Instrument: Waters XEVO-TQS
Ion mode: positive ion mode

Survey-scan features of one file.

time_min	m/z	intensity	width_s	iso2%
0.27	240.266	2.9e7	15	-
0.34	760.939	2.6e7	7	-
0.36	240.138	2.6e7	10	-
0.42	750.762	2.6e7	7	-
0.42	686.691	2.6e7	15	-
0.44	760.555	3.2e7	40	-
0.44	760.875	2.7e7	11	-
0.49	694.436	2.9e7	10	-
0.51	834.418	2.8e7	15	-
0.53	750.826	2.7e7	17	-
0.55	760.619	2.8e7	9	-
0.67	834.354	2.8e7	27	-
0.72	751.018	2.9e7	8	-
0.78	834.418	2.7e7	16	-
0.82	686.627	2.6e7	13	-
0.89	834.290	3.0e7	24	-
0.89	714.470	2.9e7	15	-
0.89	327.330	2.8e7	33	-
0.93	750.762	2.9e7	13	-
0.95	750.826	2.8e7	16	-
0.99	760.811	2.6e7	9	-
1.01	686.691	2.8e7	17	-
1.05	750.954	2.8e7	14	-
1.09	760.939	2.8e7	6	-
1.10	686.563	2.7e7	6	-
1.10	834.354	2.7e7	8	-
1.16	240.394	2.8e7	21	-
1.20	362.666	2.8e7	16	-
1.20	760.555	2.7e7	5	-
1.22	734.120	2.9e7	6	-
1.24	331.555	4.4e7	37	-
1.24	240.138	2.8e7	11	-
1.24	714.470	2.8e7	14	-
1.26	487.685	2.8e7	15	-
1.33	240.010	2.4e7	8	-
1.35	609.369	3.1e7	7	-
1.37	612.121	3.3e7	10	-
1.37	834.098	3.2e7	9	-
1.37	831.410	3.0e7	9	-
1.37	834.226	2.9e7	7	-
